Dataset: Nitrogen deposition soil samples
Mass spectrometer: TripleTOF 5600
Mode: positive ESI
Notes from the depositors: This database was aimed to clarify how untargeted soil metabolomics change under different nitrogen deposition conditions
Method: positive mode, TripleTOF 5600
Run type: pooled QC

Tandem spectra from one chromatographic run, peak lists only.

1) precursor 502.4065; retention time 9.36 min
485.3268 <5%>
467.3636 <100%>
313.2729 <77%>
284.2802 <4%>
229.1414 <57%>
175.0919 <6%>
155.1036 <28%>
125.0965 <8%>
109.0999 <24%>
87.0426 <5%>
83.0885 <2%>
71.0919 <6%>
57.0717 <7%>

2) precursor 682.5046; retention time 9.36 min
664.6383 <23%>
646.6315 <100%>
645.6226 <2%>
382.3874 <22%>
381.3802 <14%>
373.1830 <2%>
365.3614 <6%>
364.3611 <5%>
310.3104 <5%>
133.0632 <2%>
100.1133 <3%>

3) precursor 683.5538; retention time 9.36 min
665.6436 <30%>
665.5903 <28%>
647.6966 <3%>
647.6335 <100%>
646.6669 <4%>
646.6448 <6%>
646.6158 <4%>
645.6171 <5%>
401.3762 <4%>
401.3509 <8%>
384.3221 <10%>
383.3864 <10%>
382.3854 <22%>
381.3846 <16%>
374.2161 <3%>
373.1772 <4%>
366.3589 <6%>
365.3555 <10%>
364.3530 <4%>
311.3114 <5%>
310.3118 <5%>
163.0784 <3%>
133.0664 <4%>
101.1147 <2%>
100.1124 <6%>

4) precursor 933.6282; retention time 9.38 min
933.6354 <76%>
916.6599 <10%>
916.6236 <7%>
916.5946 <31%>
916.5509 <7%>
898.6538 <17%>
898.5916 <51%>
898.5565 <7%>
860.5535 <12%>
860.5187 <23%>
842.5403 <10%>
786.4796 <3%>
786.4399 <10%>
733.4778 <9%>
675.3823 <12%>
650.4766 <17%>
624.6175 <11%>
624.5310 <9%>
624.4819 <37%>
623.4708 <6%>
588.4893 <6%>
368.2186 <7%>
366.2414 <9%>
311.3196 <5%>
310.3134 <12%>
260.1783 <35%>
259.1672 <100%>
203.1008 <5%>

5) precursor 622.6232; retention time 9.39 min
622.6321 <4%>
313.3195 <41%>
312.3170 <100%>
311.3141 <91%>
310.3104 <54%>
296.2942 <4%>
295.2909 <14%>
294.2863 <14%>
293.2829 <9%>
277.2797 <9%>
276.2769 <11%>
275.2727 <6%>
198.1878 <3%>
164.1490 <3%>
163.1483 <3%>
150.1357 <3%>
137.1317 <3%>
135.1166 <5%>
123.1164 <3%>
111.1154 <3%>
109.1006 <4%>
100.0768 <3%>
98.1049 <4%>
97.1008 <5%>
95.0859 <4%>
83.0865 <5%>
81.0707 <3%>
69.0715 <3%>

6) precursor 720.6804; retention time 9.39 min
703.6202 <38%>
685.6180 <15%>
667.6037 <100%>
665.6005 <2%>
411.3828 <15%>
411.3397 <3%>
411.3206 <2%>
403.3624 <12%>
402.3565 <15%>
401.3489 <5%>
393.3738 <4%>
386.3300 <11%>
385.3277 <16%>
384.3263 <8%>
375.3652 <2%>
310.3111 <3%>

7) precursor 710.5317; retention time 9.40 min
710.5350 <10%>
693.5020 <10%>
693.4201 <10%>
692.6151 <52%>
692.5699 <100%>
674.5297 <28%>
665.5176 <56%>
657.4965 <74%>
656.5787 <37%>
427.3612 <64%>
401.3442 <58%>
401.2229 <91%>
400.2945 <29%>
310.3203 <57%>
310.3025 <10%>
284.3039 <37%>
284.2921 <12%>
245.1975 <8%>
245.1862 <34%>
129.0570 <16%>
100.0771 <4%>
91.0616 <10%>
86.0969 <24%>

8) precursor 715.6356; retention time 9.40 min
715.6364 <34%>
697.6312 <29%>
697.5958 <8%>
679.6091 <100%>
679.5583 <3%>
643.5939 <5%>
415.3698 <22%>
406.3284 <3%>
405.3489 <4%>
401.3596 <24%>
401.3326 <10%>
398.3415 <23%>
384.3250 <29%>
367.2992 <3%>
355.3081 <2%>
355.2935 <2%>
285.2493 <3%>
201.1560 <2%>
163.1472 <2%>
131.0822 <2%>
95.0873 <2%>

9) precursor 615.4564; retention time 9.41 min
615.4562 <96%>
597.4913 <4%>
580.4758 <11%>
454.3647 <8%>
332.2928 <100%>
318.2409 <10%>
306.2821 <8%>
293.2819 <5%>
284.2877 <5%>
133.0866 <2%>

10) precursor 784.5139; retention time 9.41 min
784.5126 <51%>
766.5714 <8%>
766.5127 <16%>
749.5569 <31%>
475.3789 <18%>
475.3566 <14%>
457.4228 <9%>
457.4089 <11%>
457.3564 <9%>
457.1994 <9%>
456.4186 <14%>
332.2930 <8%>
310.3138 <100%>
307.1306 <10%>
295.1503 <17%>
293.2917 <21%>
293.1337 <7%>
275.2752 <50%>
212.2024 <6%>
177.1628 <8%>
163.1472 <7%>
163.0756 <10%>
159.0853 <8%>
147.1155 <7%>
145.0703 <8%>
114.0946 <6%>
95.0854 <5%>
93.0754 <8%>

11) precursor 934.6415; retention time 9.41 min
934.6376 <100%>
899.6253 <1%>
899.6041 <4%>
861.5333 <5%>
843.5064 <1%>
805.4792 <14%>
787.4803 <2%>
787.4487 <2%>
750.4348 <2%>
749.4263 <43%>
731.4155 <21%>
693.3642 <24%>
693.3226 <1%>
675.3491 <13%>
639.4323 <5%>
637.3012 <21%>
619.2872 <11%>
583.3620 <5%>
581.2376 <20%>
563.2691 <1%>
563.2322 <4%>
563.2103 <3%>
527.3007 <29%>
471.2390 <12%>
415.1789 <11%>
219.1727 <2%>

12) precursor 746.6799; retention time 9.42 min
729.6683 <7%>
729.5195 <9%>
701.6191 <68%>
683.6281 <16%>
683.5864 <4%>
666.5976 <4%>
665.6013 <100%>
646.6766 <3%>
646.6479 <6%>
646.6184 <28%>
548.4735 <3%>
437.3900 <8%>
437.3592 <10%>
437.3058 <2%>
419.3924 <8%>
412.3605 <3%>
401.3609 <31%>
401.3135 <3%>
384.3270 <36%>
382.3895 <38%>
381.3917 <25%>
365.3561 <8%>
364.3567 <6%>
355.3065 <6%>
310.3022 <3%>
245.1847 <3%>
100.1127 <4%>
86.0973 <2%>
